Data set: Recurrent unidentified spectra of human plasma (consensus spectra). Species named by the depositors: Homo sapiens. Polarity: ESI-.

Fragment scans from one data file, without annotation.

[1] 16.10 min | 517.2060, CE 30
{"masses": [113.024, 145.930, 174.956, 201.038, 203.014, 312.894, 312.913, 387.966, 392.875, 517.205],
 "heights": [0.7, 0.6, 4.4, 1.1, 0.7, 1.1, 0.8, 0.5, 1.2, 100.0]}

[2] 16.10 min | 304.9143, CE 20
{"masses": [145.930, 146.961, 174.956, 175.959, 248.924, 276.919, 304.914],
 "heights": [1.4, 8.4, 100.0, 2.5, 1.1, 1.4, 2.1]}

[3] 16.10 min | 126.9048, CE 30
{"masses": [83.930, 126.905],
 "heights": [0.6, 100.0]}

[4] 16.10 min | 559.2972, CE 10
{"masses": [286.969, 354.956, 422.944, 559.296],
 "heights": [0.5, 2.7, 4.1, 100.0]}

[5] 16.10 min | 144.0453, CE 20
{"masses": [100.933, 144.045],
 "heights": [1.8, 100.0]}

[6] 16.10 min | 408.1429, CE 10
{"masses": [174.955, 211.097, 278.914, 408.142],
 "heights": [1.6, 0.7, 1.4, 100.0]}

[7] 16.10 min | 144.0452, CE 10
{"masses": [100.933, 144.045],
 "heights": [2.0, 100.0]}

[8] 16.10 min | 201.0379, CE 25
{"masses": [89.024, 90.028, 172.885],
 "heights": [100.0, 2.4, 2.4]}

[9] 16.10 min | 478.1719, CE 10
{"masses": [113.024, 175.024, 342.889, 418.163, 432.892, 478.171],
 "heights": [2.1, 0.9, 1.1, 1.6, 1.7, 100.0]}

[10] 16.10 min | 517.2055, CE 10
{"masses": [517.204],
 "heights": [100.0]}

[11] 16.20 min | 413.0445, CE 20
{"masses": [277.069, 278.073, 300.994, 301.066, 344.983, 345.057, 346.060],
 "heights": [48.4, 5.2, 4.4, 3.5, 5.4, 100.0, 13.4]}

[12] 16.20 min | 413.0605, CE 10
{"masses": [112.985, 113.980, 208.953, 276.940, 286.970, 298.072, 301.082, 319.133, 344.927, 345.072, 345.131, 346.076, 346.135, 413.060],
 "heights": [5.7, 7.8, 2.8, 4.3, 3.5, 17.9, 6.1, 3.5, 5.6, 62.4, 34.8, 9.6, 2.8, 100.0]}

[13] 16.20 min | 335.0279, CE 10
{"masses": [198.936, 244.928, 277.069, 289.885, 291.038, 307.895, 335.027],
 "heights": [0.5, 0.9, 6.9, 2.6, 3.1, 1.4, 100.0]}

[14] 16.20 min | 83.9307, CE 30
{"masses": [68.001, 81.034, 83.930],
 "heights": [1.7, 0.8, 100.0]}

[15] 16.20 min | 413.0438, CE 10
{"masses": [277.069, 344.983, 345.056, 345.986, 346.060, 413.043],
 "heights": [1.2, 8.8, 100.0, 1.1, 12.7, 47.4]}

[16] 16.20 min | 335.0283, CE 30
{"masses": [144.959, 165.053, 175.038, 215.069, 233.079, 234.083, 243.880, 246.111, 261.891, 277.069, 278.073, 291.038, 335.028],
 "heights": [1.3, 9.5, 2.2, 1.8, 100.0, 10.2, 3.0, 1.1, 5.3, 64.8, 7.1, 2.2, 2.3]}

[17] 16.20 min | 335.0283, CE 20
{"masses": [233.080, 234.083, 243.880, 249.032, 261.891, 277.069, 278.073, 291.038, 292.041, 335.028],
 "heights": [29.0, 2.7, 2.0, 1.1, 3.3, 100.0, 11.8, 17.6, 2.1, 39.8]}

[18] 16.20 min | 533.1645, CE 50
{"masses": [85.030, 87.046, 123.046, 125.062, 163.038, 165.054, 165.093, 167.108, 175.038, 211.098, 215.069, 233.080, 234.083, 277.070],
 "heights": [10.0, 8.3, 5.7, 5.3, 12.6, 66.4, 12.1, 10.2, 13.7, 45.4, 5.6, 100.0, 7.9, 11.0]}

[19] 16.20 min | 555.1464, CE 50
{"masses": [85.030, 109.066, 149.098, 153.056, 163.038, 165.054, 165.093, 167.108, 175.038, 211.098, 212.101, 233.080, 234.083, 277.070],
 "heights": [8.2, 11.7, 7.3, 8.8, 7.7, 52.7, 10.0, 20.9, 11.0, 100.0, 8.5, 92.7, 7.6, 13.8]}

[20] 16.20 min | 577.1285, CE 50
{"masses": [85.030, 87.046, 123.046, 163.038, 165.054, 165.093, 174.957, 175.038, 215.069, 219.028, 233.080, 234.084, 259.020, 277.070],
 "heights": [5.1, 8.0, 5.9, 8.4, 47.4, 14.6, 14.2, 20.6, 4.8, 6.4, 100.0, 8.5, 6.0, 12.2]}

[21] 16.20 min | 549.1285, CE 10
{"masses": [255.086, 345.056, 413.043, 414.048, 481.030, 505.136, 549.128],
 "heights": [1.6, 1.2, 7.9, 1.2, 4.2, 1.9, 100.0]}

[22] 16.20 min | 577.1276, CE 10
{"masses": [261.760, 304.914, 372.899, 440.888, 533.136, 577.126],
 "heights": [0.9, 2.0, 0.5, 3.3, 1.4, 100.0]}

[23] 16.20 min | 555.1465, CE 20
{"masses": [211.098, 237.077, 255.088, 256.091, 277.070, 278.073, 511.156, 535.140, 537.136, 555.146],
 "heights": [11.1, 1.2, 100.0, 9.4, 18.7, 2.4, 3.5, 3.3, 4.3, 62.4]}

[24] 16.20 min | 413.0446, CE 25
{"masses": [112.986, 178.232, 233.080, 277.069, 278.073, 300.993, 301.067, 344.983, 345.057, 346.060, 368.994],
 "heights": [1.1, 1.7, 8.3, 100.0, 11.8, 7.0, 2.5, 2.3, 46.5, 6.6, 2.1]}

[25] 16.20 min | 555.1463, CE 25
{"masses": [211.098, 212.101, 233.080, 237.077, 255.088, 256.091, 277.070, 278.073, 511.153, 535.139, 537.134, 555.145],
 "heights": [32.0, 2.7, 3.8, 1.1, 100.0, 8.7, 31.6, 3.7, 1.5, 1.9, 1.4, 13.9]}

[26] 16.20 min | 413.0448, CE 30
{"masses": [148.910, 214.957, 233.080, 234.083, 277.069, 278.073, 300.994, 301.067, 345.057, 346.060, 368.994],
 "heights": [1.7, 1.4, 21.4, 2.0, 100.0, 13.0, 6.0, 1.0, 10.0, 1.3, 1.6]}

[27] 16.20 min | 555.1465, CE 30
{"masses": [167.108, 211.098, 212.101, 233.080, 234.083, 237.077, 255.088, 256.091, 277.070, 278.073, 535.140, 555.144],
 "heights": [3.7, 87.7, 7.7, 16.2, 1.4, 1.7, 100.0, 9.6, 55.3, 5.7, 2.4, 2.9]}

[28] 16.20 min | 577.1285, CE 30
{"masses": [174.956, 233.080, 234.083, 277.070, 278.073, 299.052, 304.914, 417.055, 435.065, 475.095, 489.147, 533.137, 534.142, 577.128],
 "heights": [14.8, 100.0, 8.4, 99.7, 8.9, 9.2, 30.2, 10.8, 8.8, 15.3, 24.3, 36.8, 7.0, 74.5]}

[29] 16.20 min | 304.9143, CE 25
{"masses": [145.930, 146.961, 174.956, 175.959, 248.924],
 "heights": [1.6, 29.2, 100.0, 2.4, 2.0]}

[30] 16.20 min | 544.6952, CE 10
{"masses": [535.689, 536.190, 544.694],
 "heights": [4.5, 2.7, 100.0]}

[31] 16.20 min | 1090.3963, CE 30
{"masses": [128.036, 185.058, 211.037, 275.104, 283.142, 332.126, 333.129, 398.168, 443.158, 461.168, 479.178, 559.168, 576.195, 673.211],
 "heights": [42.8, 30.6, 10.9, 11.2, 34.8, 100.0, 8.5, 7.7, 23.0, 60.3, 8.2, 30.6, 32.2, 22.9]}

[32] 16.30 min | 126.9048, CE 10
{"masses": [125.873, 126.881, 126.905, 127.015, 127.040, 127.112],
 "heights": [1.6, 2.0, 100.0, 0.9, 0.8, 0.7]}

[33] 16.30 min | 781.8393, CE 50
{"masses": [73.042, 96.010, 113.073, 115.005, 115.052, 127.052, 128.036, 180.104, 181.099, 224.141, 237.137, 255.147, 384.205, 402.215],
 "heights": [26.8, 21.2, 49.2, 27.3, 100.0, 32.0, 27.7, 37.8, 64.1, 34.7, 25.0, 29.8, 31.1, 57.4]}

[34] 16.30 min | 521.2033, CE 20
{"masses": [111.008, 112.985, 113.023, 180.972, 248.960, 304.914, 316.947, 384.875, 384.914, 406.893, 453.035, 454.038, 475.016, 521.202],
 "heights": [4.5, 13.8, 1.8, 4.7, 13.0, 3.1, 4.7, 1.5, 1.6, 1.6, 11.9, 1.9, 1.7, 100.0]}

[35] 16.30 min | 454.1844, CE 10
{"masses": [201.113, 270.074, 395.111, 454.184],
 "heights": [7.4, 0.9, 3.9, 100.0]}

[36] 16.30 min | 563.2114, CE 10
{"masses": [112.984, 387.178, 427.858, 495.223, 496.227, 563.210],
 "heights": [1.8, 3.0, 2.6, 8.5, 1.3, 100.0]}

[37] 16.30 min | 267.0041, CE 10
{"masses": [89.024, 112.985, 146.983, 154.990, 155.993, 174.828, 179.034, 198.924, 198.935, 199.097, 220.844, 221.842, 251.187, 267.004],
 "heights": [41.3, 3.8, 41.5, 38.1, 1.1, 0.9, 0.9, 4.3, 1.0, 2.1, 0.9, 17.9, 0.9, 100.0]}

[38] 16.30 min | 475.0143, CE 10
{"masses": [339.039, 407.026, 407.058, 408.030, 475.014],
 "heights": [4.1, 100.0, 3.6, 10.6, 54.2]}

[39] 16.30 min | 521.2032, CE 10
{"masses": [111.007, 112.984, 248.960, 304.913, 316.947, 384.935, 452.921, 453.034, 475.016, 521.202],
 "heights": [2.3, 3.5, 8.6, 2.2, 5.2, 9.6, 2.0, 6.8, 2.0, 100.0]}

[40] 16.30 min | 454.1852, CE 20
{"masses": [125.098, 168.044, 174.956, 201.113, 202.117, 224.069, 270.075, 318.871, 367.116, 395.111, 454.185],
 "heights": [16.9, 5.7, 1.0, 100.0, 7.6, 1.7, 9.5, 1.1, 1.7, 6.2, 36.2]}

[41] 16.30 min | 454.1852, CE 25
{"masses": [78.959, 112.986, 125.098, 126.101, 152.996, 168.044, 169.087, 187.098, 201.113, 202.117, 224.070, 270.075, 395.113, 454.185],
 "heights": [1.6, 1.3, 46.8, 2.3, 2.1, 8.8, 1.7, 3.5, 100.0, 7.8, 3.9, 8.2, 2.8, 6.4]}

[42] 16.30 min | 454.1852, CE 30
{"masses": [78.959, 97.066, 122.985, 125.098, 126.101, 152.996, 168.043, 169.087, 174.956, 187.098, 201.113, 202.117, 224.070, 270.075],
 "heights": [3.5, 1.9, 3.5, 100.0, 5.9, 2.5, 10.2, 1.7, 1.6, 7.2, 81.9, 5.9, 5.5, 4.7]}

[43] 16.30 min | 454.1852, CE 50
{"masses": [57.035, 78.960, 97.066, 122.986, 123.082, 125.098, 126.101, 152.996, 168.043, 187.097, 201.113, 224.069],
 "heights": [2.7, 17.3, 13.3, 7.8, 7.4, 100.0, 6.8, 4.0, 4.3, 2.9, 4.6, 2.0]}

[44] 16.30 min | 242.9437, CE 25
{"masses": [118.966, 146.961, 147.964, 163.040, 174.956, 175.959],
 "heights": [2.4, 100.0, 1.9, 1.9, 76.5, 2.5]}

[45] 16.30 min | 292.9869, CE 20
{"masses": [57.975, 89.024, 112.985, 156.895, 157.012, 158.015, 162.949, 174.956, 180.912, 203.903, 219.898, 224.938, 246.992, 248.923],
 "heights": [4.3, 92.7, 16.4, 5.1, 100.0, 2.7, 3.3, 2.8, 2.6, 2.8, 3.7, 4.2, 3.0, 2.9]}

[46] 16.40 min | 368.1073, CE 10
{"masses": [164.927, 174.955, 231.931, 231.967, 232.914, 242.943, 300.902, 324.117, 368.107],
 "heights": [1.3, 0.8, 0.7, 4.5, 2.5, 0.9, 1.7, 1.7, 100.0]}

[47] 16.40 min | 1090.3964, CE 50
{"masses": [96.010, 124.042, 127.053, 128.037, 137.073, 141.068, 164.073, 166.063, 167.048, 184.074, 185.058, 265.132, 288.136, 332.126],
 "heights": [20.3, 34.4, 62.7, 100.0, 31.0, 24.9, 27.4, 48.1, 35.1, 54.8, 31.2, 43.8, 15.4, 20.1]}

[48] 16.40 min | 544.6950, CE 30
{"masses": [96.010, 128.036, 164.072, 167.047, 185.057, 265.131, 283.141, 284.145, 332.125, 333.129, 380.157, 397.184, 398.167, 461.167],
 "heights": [3.6, 7.4, 3.2, 5.0, 7.4, 19.2, 100.0, 11.9, 24.2, 3.9, 20.0, 7.0, 6.1, 9.4]}

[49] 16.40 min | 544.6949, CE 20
{"masses": [283.141, 284.144, 332.125, 380.157, 381.162, 397.183, 461.166, 494.201, 526.684, 527.184, 535.688, 536.190, 536.691, 544.694],
 "heights": [27.6, 3.1, 5.1, 31.7, 4.7, 3.8, 3.0, 3.3, 9.9, 5.5, 53.3, 29.0, 7.6, 100.0]}

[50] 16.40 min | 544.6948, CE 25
{"masses": [185.057, 265.131, 283.141, 284.144, 332.125, 380.157, 381.162, 398.167, 461.167, 526.683, 535.689, 536.190, 536.691, 544.694],
 "heights": [4.3, 7.5, 100.0, 10.7, 15.3, 60.9, 9.8, 5.5, 6.4, 8.0, 29.2, 14.1, 4.8, 27.0]}

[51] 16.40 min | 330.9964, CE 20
{"masses": [89.024, 104.929, 112.985, 148.919, 172.977, 190.987, 194.924, 217.003, 218.982, 234.932, 235.014, 237.009, 263.008, 264.012],
 "heights": [1.3, 2.6, 1.6, 3.9, 5.0, 2.2, 1.6, 2.3, 25.0, 2.8, 2.9, 1.5, 100.0, 4.1]}

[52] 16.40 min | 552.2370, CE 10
{"masses": [543.229, 552.236],
 "heights": [0.7, 100.0]}

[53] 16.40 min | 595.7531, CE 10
{"masses": [586.748, 595.752],
 "heights": [0.7, 100.0]}

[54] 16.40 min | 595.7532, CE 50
{"masses": [96.010, 113.037, 116.073, 124.041, 127.052, 128.036, 130.063, 166.063, 167.047, 173.094, 184.074, 185.058, 241.095, 398.168],
 "heights": [12.5, 12.7, 19.3, 12.8, 22.8, 23.0, 11.2, 42.3, 19.4, 10.0, 100.0, 9.9, 10.4, 19.7]}

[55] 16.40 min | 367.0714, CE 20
{"masses": [146.961, 152.995, 187.977, 213.008, 214.011, 231.968, 263.023, 264.027, 275.060, 276.063, 321.065, 322.069],
 "heights": [3.3, 1.2, 1.6, 68.7, 1.4, 10.7, 63.2, 4.1, 100.0, 7.8, 75.0, 9.8]}

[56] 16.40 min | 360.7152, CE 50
{"masses": [85.029, 87.045, 89.024, 91.911, 112.985, 126.905, 136.932, 143.951, 146.961, 152.917, 180.912, 201.113, 219.898, 360.714],
 "heights": [2.2, 2.0, 48.4, 2.1, 2.9, 100.0, 1.8, 5.9, 3.9, 2.2, 2.7, 2.0, 4.2, 25.8]}

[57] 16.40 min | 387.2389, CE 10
{"masses": [89.024, 126.904, 318.907, 387.238],
 "heights": [0.6, 1.8, 2.3, 100.0]}

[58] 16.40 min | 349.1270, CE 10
{"masses": [89.024, 129.055, 179.071, 219.102, 237.113, 259.095, 302.934, 320.944, 349.126],
 "heights": [4.4, 0.8, 1.4, 2.5, 4.0, 5.4, 4.4, 3.8, 100.0]}

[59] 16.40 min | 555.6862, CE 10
{"masses": [159.102, 334.073, 395.719, 546.679, 555.685],
 "heights": [0.5, 0.6, 0.5, 2.3, 100.0]}

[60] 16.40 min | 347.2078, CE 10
{"masses": [142.995, 200.949, 210.950, 211.907, 216.966, 218.982, 231.967, 278.914, 278.937, 280.094, 300.918, 301.060, 302.811, 347.207],
 "heights": [0.5, 2.2, 3.0, 0.8, 0.6, 0.9, 0.6, 8.6, 3.1, 1.4, 0.8, 0.7, 0.5, 100.0]}

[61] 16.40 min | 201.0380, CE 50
{"masses": [57.975, 71.014, 79.957, 87.008, 89.024, 90.027, 99.926, 99.937, 116.948, 121.029, 172.886],
 "heights": [9.6, 1.9, 1.5, 2.3, 100.0, 2.1, 6.7, 2.8, 2.2, 9.5, 4.2]}

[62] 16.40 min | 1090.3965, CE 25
{"masses": [128.037, 283.142, 332.127, 380.159, 398.169, 443.158, 461.169, 559.167, 576.195, 593.220, 655.201, 673.211, 674.213, 691.221],
 "heights": [10.2, 12.4, 45.4, 8.2, 6.6, 12.4, 42.3, 26.6, 33.8, 7.1, 6.8, 100.0, 16.8, 18.2]}

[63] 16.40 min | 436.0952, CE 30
{"masses": [164.928, 174.956, 187.978, 219.092, 231.967, 232.998, 276.151, 277.154, 279.866, 320.140, 324.117, 325.121, 368.107, 369.110],
 "heights": [12.1, 11.0, 6.6, 2.6, 17.9, 2.7, 37.5, 5.8, 3.5, 9.9, 50.1, 7.8, 100.0, 16.6]}

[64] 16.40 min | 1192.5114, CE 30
{"masses": [128.035, 184.072, 241.094, 287.136, 298.116, 341.146, 346.137, 381.141, 398.168, 399.171, 469.205, 487.215, 827.357, 828.360],
 "heights": [13.8, 46.2, 12.5, 21.8, 12.8, 13.6, 22.8, 17.0, 100.0, 9.5, 11.5, 10.4, 30.8, 9.2]}

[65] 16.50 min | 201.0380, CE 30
{"masses": [57.975, 89.024, 90.028, 121.029, 172.886],
 "heights": [1.0, 100.0, 2.3, 1.2, 3.1]}

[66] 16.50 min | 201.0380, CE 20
{"masses": [89.024, 90.028, 172.886, 201.038],
 "heights": [100.0, 2.3, 2.8, 2.7]}

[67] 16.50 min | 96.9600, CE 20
{"masses": [78.959, 79.957, 96.960],
 "heights": [2.2, 1.1, 100.0]}

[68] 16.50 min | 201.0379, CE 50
{"masses": [71.013, 87.008, 89.024, 90.027, 99.925],
 "heights": [1.5, 2.1, 100.0, 2.4, 1.4]}

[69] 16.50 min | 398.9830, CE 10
{"masses": [89.023, 194.923, 218.981, 262.936, 263.008, 279.071, 286.969, 330.838, 330.898, 330.923, 330.972, 330.995, 331.999, 398.982],
 "heights": [1.4, 3.8, 22.2, 3.7, 67.4, 1.2, 24.2, 8.8, 5.1, 3.8, 4.9, 100.0, 4.7, 10.3]}

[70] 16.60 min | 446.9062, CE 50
{"masses": [71.014, 85.029, 89.024, 92.920, 112.985, 113.024, 118.966, 136.910, 146.961, 148.957, 174.956, 175.959, 180.918, 282.875],
 "heights": [1.4, 1.5, 3.1, 1.4, 1.3, 1.6, 3.0, 3.4, 75.6, 5.1, 100.0, 1.8, 1.4, 2.2]}

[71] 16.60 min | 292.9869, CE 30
{"masses": [57.976, 68.996, 89.025, 90.028, 112.986, 156.895, 156.987, 156.999, 157.012, 162.949, 178.920, 180.912, 220.929, 224.938],
 "heights": [5.0, 2.7, 100.0, 2.2, 9.1, 2.4, 1.6, 3.4, 16.8, 1.6, 1.6, 1.4, 1.4, 1.8]}

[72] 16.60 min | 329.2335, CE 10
{"masses": [146.922, 192.928, 260.873, 329.233],
 "heights": [0.8, 1.9, 0.9, 100.0]}

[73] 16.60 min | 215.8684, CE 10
{"masses": [125.873, 126.873, 127.870, 215.868],
 "heights": [100.0, 1.7, 2.8, 19.2]}

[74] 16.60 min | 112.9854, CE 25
{"masses": [68.995, 112.985],
 "heights": [100.0, 1.6]}

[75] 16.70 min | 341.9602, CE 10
{"masses": [79.957, 96.960, 164.917, 210.994, 212.002, 252.829, 261.067, 263.082, 274.885, 295.954, 296.957, 341.960],
 "heights": [1.9, 9.0, 9.2, 15.3, 30.8, 1.2, 2.0, 2.0, 2.3, 100.0, 9.0, 32.9]}

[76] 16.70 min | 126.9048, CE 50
{"masses": [126.905],
 "heights": [100.0]}

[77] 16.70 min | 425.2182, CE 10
{"masses": [212.001, 343.038, 357.152, 425.217],
 "heights": [1.4, 0.5, 0.9, 100.0]}

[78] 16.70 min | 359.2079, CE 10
{"masses": [154.995, 222.977, 223.917, 231.967, 247.893, 290.873, 291.883, 312.894, 359.207],
 "heights": [0.5, 2.1, 0.6, 0.6, 0.8, 0.5, 7.3, 0.7, 100.0]}

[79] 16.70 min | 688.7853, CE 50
{"masses": [96.010, 110.026, 113.037, 116.073, 124.042, 127.052, 128.036, 166.063, 167.047, 173.094, 184.074, 185.058, 241.095, 398.168],
 "heights": [27.7, 12.7, 11.9, 22.2, 13.6, 24.6, 25.6, 37.1, 21.9, 13.4, 100.0, 12.4, 18.6, 27.7]}

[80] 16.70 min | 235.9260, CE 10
{"masses": [101.941, 145.930, 166.924, 179.071, 190.928, 235.926],
 "heights": [31.8, 100.0, 5.6, 1.1, 1.9, 12.9]}

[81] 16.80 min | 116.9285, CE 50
{"masses": [99.926, 100.926, 116.928],
 "heights": [100.0, 2.2, 5.0]}

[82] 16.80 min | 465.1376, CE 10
{"masses": [112.985, 113.024, 131.034, 175.024, 242.942, 328.901, 328.957, 328.979, 396.888, 396.942, 397.149, 398.153, 419.130, 465.137],
 "heights": [1.9, 2.1, 1.7, 13.8, 1.6, 3.0, 6.3, 2.3, 1.5, 7.0, 92.4, 13.8, 1.4, 100.0]}

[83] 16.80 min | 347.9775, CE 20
{"masses": [102.947, 170.935, 212.002, 213.006, 218.982, 233.984, 268.021, 279.990, 302.935, 320.945],
 "heights": [2.2, 1.6, 100.0, 7.3, 1.9, 18.7, 2.3, 4.0, 5.2, 4.9]}

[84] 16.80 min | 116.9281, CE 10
{"masses": [71.050, 99.925, 116.928],
 "heights": [1.1, 0.7, 100.0]}

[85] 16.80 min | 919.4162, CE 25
{"masses": [287.137, 341.147, 381.142, 398.168, 399.172, 408.189, 416.179, 469.205, 487.215, 827.357, 828.360, 901.404, 902.407, 919.415],
 "heights": [15.1, 12.0, 8.3, 100.0, 9.5, 5.6, 7.1, 9.5, 11.2, 44.0, 14.1, 74.3, 26.3, 5.3]}

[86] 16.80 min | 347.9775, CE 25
{"masses": [79.957, 80.965, 102.947, 170.861, 170.935, 212.002, 213.006, 218.982, 223.957, 233.984, 248.924, 268.021, 302.935, 320.945],
 "heights": [1.4, 1.9, 3.6, 1.5, 1.8, 100.0, 6.7, 2.2, 1.4, 9.7, 1.5, 3.4, 1.8, 1.4]}

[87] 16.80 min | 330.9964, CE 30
{"masses": [89.025, 104.929, 148.918, 172.977, 190.987, 200.880, 214.987, 216.922, 217.003, 218.982, 232.997, 235.013, 263.008, 264.012],
 "heights": [33.9, 10.6, 8.6, 82.6, 34.7, 6.4, 22.1, 6.8, 31.6, 34.6, 16.1, 41.9, 100.0, 5.3]}

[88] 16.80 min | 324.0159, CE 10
{"masses": [174.956, 188.949, 212.002, 213.005, 277.144, 324.015],
 "heights": [2.2, 5.6, 100.0, 6.4, 1.1, 47.7]}

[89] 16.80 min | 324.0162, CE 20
{"masses": [144.959, 174.956, 188.949, 212.002, 213.006, 245.072, 251.870],
 "heights": [1.6, 2.0, 2.8, 100.0, 6.1, 1.2, 1.0]}

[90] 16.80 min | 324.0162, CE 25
{"masses": [79.957, 80.965, 144.959, 174.956, 188.949, 212.002, 213.006, 245.072],
 "heights": [2.3, 4.0, 2.7, 1.3, 2.1, 100.0, 6.5, 1.4]}

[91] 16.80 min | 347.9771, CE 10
{"masses": [170.934, 211.907, 212.002, 213.005, 233.984, 234.986, 268.020, 279.989, 280.992, 301.897, 301.971, 302.934, 320.945, 347.976],
 "heights": [1.0, 1.0, 100.0, 7.0, 30.4, 1.3, 3.8, 72.4, 6.4, 1.9, 10.5, 6.8, 7.0, 29.6]}
